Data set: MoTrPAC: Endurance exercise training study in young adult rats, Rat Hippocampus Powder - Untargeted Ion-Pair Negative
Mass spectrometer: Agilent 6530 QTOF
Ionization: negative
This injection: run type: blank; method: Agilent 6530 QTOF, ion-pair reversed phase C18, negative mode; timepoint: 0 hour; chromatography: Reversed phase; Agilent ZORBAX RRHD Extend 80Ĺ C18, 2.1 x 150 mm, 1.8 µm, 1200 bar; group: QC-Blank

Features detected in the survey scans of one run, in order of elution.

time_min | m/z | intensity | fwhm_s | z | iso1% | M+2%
5.11 | 774.917 | 8.8e2 | 11 | - | - | -
5.11 | 674.950 | 8.8e2 | 6 | - | - | -
5.11 | 635.941 | 7.5e2 | 8 | - | - | -
5.11 | 794.900 | 6.4e2 | 10 | - | - | -
5.12 | 765.817 | 9.9e2 | 21 | - | - | -
5.12 | 685.909 | 8.9e2 | 13 | - | - | -
5.12 | 705.876 | 8.7e2 | 4 | - | - | -
5.12 | 545.014 | 8.6e2 | 23 | - | - | -
5.12 | 789.872 | 7.7e2 | 8 | - | - | -
5.14 | 728.829 | 1.1e3 | 6 | - | - | -
5.14 | 650.922 | 9.8e2 | 21 | - | - | -
5.14 | 550.886 | 9.4e2 | 29 | - | - | -
5.14 | 764.890 | 9.3e2 | 10 | - | - | -
5.14 | 625.876 | 8.4e2 | 16 | 1 | 65 | -
5.14 | 616.922 | 8.3e2 | 11 | - | - | -
5.14 | 805.875 | 8.2e2 | 8 | - | - | -
5.14 | 398.981 | 7.6e2 | 9 | - | - | -
5.14 | 905.852 | 6.5e2 | 10 | - | - | -
5.16 | 613.922 | 1.2e3 | 9 | - | - | -
5.16 | 744.925 | 9.2e2 | 26 | - | - | -
5.16 | 640.961 | 8.7e2 | 11 | - | - | -
5.16 | 631.957 | 8.5e2 | 7 | - | - | -
5.16 | 532.922 | 7.6e2 | 33 | - | - | -
5.16 | 740.943 | 7.4e2 | 5 | - | - | -
5.16 | 523.907 | 7.3e2 | 17 | - | - | -
5.16 | 736.876 | 6.7e2 | 5 | - | - | -
5.16 | 844.893 | 6.5e2 | 11 | - | - | -
5.16 | 711.885 | 6.2e2 | 9 | - | - | -
5.17 | 738.955 | 8.7e2 | 9 | - | - | -
5.17 | 772.907 | 8.1e2 | 20 | - | - | -
5.17 | 756.949 | 7.8e2 | 13 | - | - | -
5.17 | 845.896 | 6.6e2 | 11 | - | - | -
5.17 | 667.929 | 6.4e2 | 11 | - | - | -
5.17 | 860.812 | 6.3e2 | 8 | - | - | -
5.19 | 422.998 | 1.7e3 | 10 | - | - | -
5.19 | 658.939 | 1.1e3 | 46 | - | - | -
5.19 | 656.959 | 9.3e2 | 14 | - | - | -
5.19 | 762.896 | 8.6e2 | 16 | 1 | 77 | -
5.19 | 749.860 | 8.3e2 | 6 | - | - | -
5.19 | 706.885 | 7.8e2 | 7 | - | - | -
